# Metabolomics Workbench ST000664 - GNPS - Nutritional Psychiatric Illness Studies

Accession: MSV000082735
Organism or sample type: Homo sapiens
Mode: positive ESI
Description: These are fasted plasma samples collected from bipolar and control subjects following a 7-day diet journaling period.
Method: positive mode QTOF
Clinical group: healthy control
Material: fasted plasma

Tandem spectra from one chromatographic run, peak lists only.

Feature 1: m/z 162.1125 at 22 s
57.0317;17
58.0637;25
59.0709;17
60.0791;74
85.0244;67
102.0849;55
103.0341;100

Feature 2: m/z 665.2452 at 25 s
136.9406;11
206.9821;5
218.9417;10
220.9368;7
222.9891;5
238.9143;6
292.8756;11
300.9473;9
302.9420;9
315.0979;10
315.1346;22
316.9235;8
318.9214;11
320.9170;10
333.1037;8
443.1476;16
484.9346;7
496.9022;6
529.2070;19
530.1973;5
564.9285;9
566.9437;8
587.2172;12
604.8555;6
605.2386;18
629.2167;5
647.2390;20
665.2499;100

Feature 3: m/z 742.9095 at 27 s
136.9387;8
202.9772;3
218.9445;17
234.9108;11
284.9702;9
292.8821;3
300.9461;45
316.9210;36
366.9696;4
367.0339;3
382.9549;14
398.9242;12
414.8911;6
464.9515;29
472.0287;3
480.9294;42
496.9002;17
546.9526;20
562.9288;54
578.9055;22
644.9393;22
644.9695;5
660.8958;9
682.8132;3
682.9496;3
683.1415;12
712.7523;8
742.9088;100

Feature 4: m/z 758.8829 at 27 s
136.9391;13
218.9434;19
234.9142;14
300.9465;50
316.9188;46
332.8998;5
382.9474;9
383.0051;4
398.9234;25
414.8929;10
464.9456;5
464.9679;4
480.9258;48
496.8982;27
562.7573;3
562.8411;3
562.9178;17
562.9434;3
578.9065;55
578.9632;5
594.8764;21
614.8441;3
660.8466;5
660.9113;19
698.8530;13
758.8843;100

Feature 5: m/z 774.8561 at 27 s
136.9399;18
218.9440;19
234.9177;24
300.9437;20
316.9212;73
332.8927;20
398.9227;23
414.8932;21
480.9283;21
496.9080;47
512.8729;10
578.9047;42
594.8785;60
596.2983;4
610.8488;5
676.8720;29
676.9069;7
714.7469;9
714.8093;3
714.8677;4
774.8599;100

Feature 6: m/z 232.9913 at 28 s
55.0607;1
69.0456;4
144.0842;1
151.1257;6
172.8988;2
232.9927;100

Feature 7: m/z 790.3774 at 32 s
105.0704;6
267.1217;7
387.1805;100
404.2071;51
790.3766;17

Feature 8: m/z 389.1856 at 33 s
105.0699;68
106.0733;33
107.0771;11
116.9678;23
119.0474;4
121.0641;8
122.0660;6
134.9815;5
195.0352;93
283.1097;4
371.0569;17
389.1902;100

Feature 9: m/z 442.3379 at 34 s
59.0518;15
117.0911;14
175.1317;21
233.1751;12
291.2248;9
389.3065;5
425.3122;100
442.3349;94

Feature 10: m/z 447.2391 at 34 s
59.0627;32
60.0652;6
195.0387;3
429.3308;3
430.1912;3
447.2398;100

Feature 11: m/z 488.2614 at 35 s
74.0986;52
100.1122;100
101.1145;52
102.0913;44
102.1293;9
106.0733;9
119.0910;45
135.0794;14
135.1188;7
185.0172;4
249.1774;19
279.2300;5
311.2060;16
357.2697;17
388.1898;26
389.1927;32
399.2832;12
415.2137;48
435.3393;19
453.3238;25
470.2794;13
471.3512;13

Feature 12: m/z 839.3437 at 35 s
425.1356;31
453.1671;100
839.3411;10

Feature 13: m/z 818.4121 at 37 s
119.0859;11
281.1381;6
387.1810;28
404.2071;17
415.2126;100
432.2389;48
818.4116;20

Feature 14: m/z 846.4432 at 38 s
119.0858;11
281.1387;7
415.2115;100
432.2384;43
846.4427;17

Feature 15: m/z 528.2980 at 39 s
114.0908;7
119.0852;50
133.0849;4
135.0802;12
147.0646;5
281.1365;9
327.2011;9
397.1876;5
415.2117;100
453.1642;7
468.1311;7
475.3674;4
493.3728;18
511.3925;6
528.2950;66

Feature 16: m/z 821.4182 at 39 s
105.0744;5
119.0858;26
120.0868;10
268.1287;6
283.1422;7
376.2543;8
387.1803;16
388.1790;26
389.1873;18
390.1861;17
405.2090;7
405.2299;5
406.2132;16
407.2133;11
407.2944;8
415.2093;45
416.2159;73
417.2201;100
418.2218;39
432.2408;18
433.2396;45
434.2405;40
435.2408;17
435.2658;11
435.3229;8
437.1900;27
453.1774;16
821.4216;33

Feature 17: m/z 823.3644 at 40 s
409.1628;32
437.1934;100
823.3686;26

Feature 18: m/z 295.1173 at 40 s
97.0265;8
99.0499;6
107.0852;7
116.9673;55
123.0593;5
127.0404;7
133.0633;61
134.0944;6
151.0715;14
162.0984;10
195.0348;75
199.0329;7
203.1070;5
222.1563;7
237.0805;100
277.2094;7
277.2263;16
295.1134;24

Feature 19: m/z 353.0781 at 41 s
123.1118;1
146.8692;1
146.8791;1
148.8906;7
232.9839;15
250.9943;8
256.9666;2
293.0050;11
293.1085;2
293.2039;2
311.0123;6
353.0775;100

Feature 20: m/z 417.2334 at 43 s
119.0858;100
120.0890;65
121.0922;17
135.0804;8
136.0836;6

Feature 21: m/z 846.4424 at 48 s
119.0861;9
281.1388;6
415.2123;100
432.2390;29
846.4435;11

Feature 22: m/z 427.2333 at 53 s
59.0625;35
233.1177;2
284.1799;1
349.2050;2
363.3259;2
391.3218;3
409.3157;2
410.3158;6
427.2378;100

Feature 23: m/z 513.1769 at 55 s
124.9922;2
185.0110;4
191.0390;3
229.0536;5
233.0479;5
245.0448;5
275.0579;2
289.0704;3
319.0844;7
379.1079;12
453.1593;54
471.1676;3
513.1788;100

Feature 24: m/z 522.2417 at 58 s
260.9922;6
337.0233;11
393.0863;40
449.1487;100
505.2159;14
522.2410;15

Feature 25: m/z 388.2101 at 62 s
89.0624;8
93.0699;4
95.0888;6
105.0705;4
111.0458;5
121.0651;6
121.1044;4
123.1150;4
129.0572;13
133.0840;5
147.0661;6
163.0759;11
173.1128;5
241.1787;7
259.1909;8
261.2186;18
279.2346;20
328.0786;5
353.2700;85
371.1902;8
371.2255;43
371.2748;18
371.3192;27
388.2112;100

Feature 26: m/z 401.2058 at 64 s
59.0624;100
289.0667;7
296.9611;5

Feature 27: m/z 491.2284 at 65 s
59.0626;24
145.1093;3
195.0380;8
263.1455;4
267.0466;3
286.2339;6
315.2961;2
321.2483;5
357.2714;4
371.2153;4
377.2678;4
377.3212;3
403.3610;8
413.3406;5
427.3522;3
429.3472;3
431.2132;5
431.2299;5
431.2502;4
432.2191;15
437.3320;4
437.3474;2
455.3524;8
456.3485;3
473.3216;2
473.3649;35
474.3831;3
491.2278;100

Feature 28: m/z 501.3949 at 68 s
59.0628;4
161.1349;2
195.0397;1
280.2366;2
337.2051;4
347.3055;1
357.2829;2
357.9782;1
360.2502;2
360.2679;3
393.2966;2
402.3488;2
407.3041;1
412.3211;1
419.1802;27
430.3497;2
448.3423;3
465.3690;6
465.3806;3
466.3698;9
483.2607;3
483.3552;5
483.3804;8
484.3781;2
501.3904;100

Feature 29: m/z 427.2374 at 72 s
59.0619;35
232.9811;3
264.2462;5
322.9572;2
324.3242;10
324.3359;6
344.9863;8
367.2140;2
367.2410;2
383.1714;4
391.3198;10
391.3329;4
409.3230;4
410.3495;4
427.2347;100

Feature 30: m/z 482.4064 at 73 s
89.0611;10
133.0864;14
151.1081;4
177.1135;9
184.0732;100
195.1199;6
279.2315;16
283.1771;65
299.2657;5
387.3275;4
401.3408;19
411.3277;20
429.3421;32
447.3500;74
464.3201;9
465.3594;62
482.4055;95

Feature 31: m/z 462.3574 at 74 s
145.0983;10
161.1311;5
163.1455;13
165.1664;7
177.1667;7
195.0384;14
205.1616;8
207.1353;8
221.1497;10
221.1623;6
223.1704;49
251.1100;4
293.1856;5
297.1938;5
321.2872;7
324.9824;5
325.2725;5
341.0204;10
399.3334;16
409.3170;6
427.3282;34
429.0826;20
429.0983;3
444.3509;9
445.1219;29
445.2139;3
445.3269;70
462.3544;100

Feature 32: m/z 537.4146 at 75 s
105.0708;11
131.0854;4
133.0625;4
159.1153;7
195.0345;21
203.1461;8
212.1623;5
240.2270;11
277.2209;12
279.1234;18
341.2550;15
359.2981;7
370.2742;26
403.3540;15
406.3028;22
466.3847;52
477.2797;8
483.3752;38
501.3833;59
501.4004;8
502.3825;42
502.4034;91
519.3962;90
519.4253;17
520.2429;39
520.4045;33
520.4303;8
537.4093;100

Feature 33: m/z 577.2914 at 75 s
59.0632;15
93.0693;1
133.0845;2
277.2132;5
278.2159;5
419.1864;29
457.2643;3
515.3027;4
559.3448;5
559.3824;5
560.3871;17
560.4134;5
577.2865;100

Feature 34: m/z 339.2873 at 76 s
81.0742;11
98.9786;31
149.0197;10
158.9968;35
159.0305;5
177.0035;5
219.0243;18
219.0518;18
247.2316;16
256.9633;21
265.2679;10
339.2916;100

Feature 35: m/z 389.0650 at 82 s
116.9675;25
195.0361;100
371.0525;19
389.0661;5

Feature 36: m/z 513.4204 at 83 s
59.0654;29
89.0620;6
117.1038;7
245.2175;10
281.2480;34
299.2545;15
305.2431;15
319.2380;15
328.2068;16
335.2603;16
417.3691;9
424.3585;18
432.3885;56
442.3789;48
453.2148;41
454.2355;14
460.3819;42
460.3978;23
478.3973;57
496.3914;10
496.4116;60
513.4199;100

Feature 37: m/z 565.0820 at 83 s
195.0354;21
329.0085;16
353.0472;9
371.0529;100
504.1825;8
505.3187;15
520.3377;6
565.0745;14

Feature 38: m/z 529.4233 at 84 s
59.0615;31
121.0622;11
124.9991;22
184.0754;100
335.2182;19
337.2735;28
387.2755;7
388.2935;20
458.3784;66
483.9519;30
494.3933;46
512.3737;8
520.3481;58

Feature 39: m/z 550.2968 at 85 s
104.1098;21
119.0472;7
119.0858;81
184.0764;41
186.0827;18
265.1064;14
319.1912;12
361.2776;12
399.1823;35
491.2670;48
507.2289;20
515.3795;35
533.2489;100
533.2762;30
533.2936;23
533.3922;30

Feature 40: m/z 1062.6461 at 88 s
483.2465;3
484.2567;2
520.3377;1
542.3220;26
543.3259;10
544.3342;3
1062.6615;100

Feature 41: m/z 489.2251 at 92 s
105.0692;54
116.9627;6
117.1024;3
119.0457;4
119.0568;7
157.1000;7
195.0340;14
209.1154;12
237.0857;2
249.1105;15
267.1599;5
295.1373;3
301.2178;3
369.1695;4
383.1410;23
392.3369;6
418.3796;11
429.2558;5
453.3354;3
454.3607;7
471.3492;13
471.3968;3
472.2774;3
472.3326;15
472.4014;12
489.2229;100

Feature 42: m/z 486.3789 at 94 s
291.2325;8
331.3352;4
367.3588;9
391.3551;6
397.3469;7
405.3762;7
409.3631;5
415.3565;44
433.3669;58
451.3759;12
469.3878;100
486.3797;29

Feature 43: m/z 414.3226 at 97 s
89.0597;6
121.0647;16
133.0860;6
165.0909;14
209.1164;6
247.2045;4
271.1542;100
291.2325;4
397.2953;99

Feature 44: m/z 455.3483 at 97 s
59.0623;26
129.1033;1
242.1600;1
313.2722;3
314.2764;16
317.3892;2
334.9226;1
335.0495;1
392.3416;2
394.9528;1
401.3440;2
402.3497;5
419.3454;1
419.3618;1
420.3537;3
437.3096;2
437.3338;1
438.3624;6
455.3470;100

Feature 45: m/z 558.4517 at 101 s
89.0618;4
133.0851;7
134.0891;3
177.1122;3
178.1121;2
221.1325;2
245.2237;3
263.2409;3
281.2489;2
317.2772;5
345.2832;3
371.2366;5
372.2359;18
373.2376;18
379.2851;2
459.2346;2
459.4050;2
475.0146;2
487.4072;2
503.4124;3
505.4185;10
523.4319;25
523.4669;2
528.3113;4
540.4336;2
541.4288;14
541.4597;2
558.4494;100

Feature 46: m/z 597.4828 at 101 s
59.0622;13
104.1073;17
184.0724;5
262.0874;3
285.0228;4
431.1897;11
459.2598;5
479.2628;5
482.7311;1
496.3771;4
497.3435;2
498.3289;13
498.3659;10
513.1968;11
518.3238;7
535.2872;15
535.3154;9
537.2899;14
544.4449;5
553.3113;4
579.4855;4
579.5195;4
580.1771;3
580.4814;10
597.4774;100

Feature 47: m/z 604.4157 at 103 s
184.0743;10
261.2203;5
305.2499;10
447.2598;7
519.3292;5
528.3444;5
546.3558;100
587.4180;46

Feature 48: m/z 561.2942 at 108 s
59.0630;12
133.0847;1
177.1098;1
195.0390;1
261.2271;1
262.2194;1
281.1716;2
305.2484;1
306.2500;3
403.2311;1
404.2389;3
501.1851;2
502.2466;3
505.2884;2
518.3240;1
519.3317;1
543.3953;2
544.3942;13
559.5084;1
559.5450;1
559.6125;1
561.2987;100

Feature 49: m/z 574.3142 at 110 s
119.0863;34
184.0747;6
271.1365;5
289.1471;4
421.2016;18
423.2193;16
539.2852;8
557.2924;100
574.3216;43

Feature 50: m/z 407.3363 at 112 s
59.0632;4
89.0636;16
116.9682;4
133.0864;19
149.0155;3
177.1092;3
177.1149;6
195.0322;4
208.0287;5
208.0346;5
222.7987;3
222.9041;3
223.0653;14
224.0645;12
226.0381;5
227.1815;6
239.1513;64
282.0505;29
298.0815;8
325.2098;15
325.2273;7
347.1911;16
347.2012;4
356.0671;5
389.2510;7
389.3039;9
389.3342;5
407.3315;100

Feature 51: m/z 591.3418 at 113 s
59.0625;10
184.0724;2
195.0378;2
279.2332;2
339.2375;1
340.2559;1
403.3588;1
427.0150;2
447.3361;1
471.3391;1
494.4235;1
511.4398;3
519.4175;1
531.3452;1
533.2910;1
533.3495;17
555.4428;3
556.4448;3
573.4506;9
574.4030;2
574.4279;1
591.3425;100
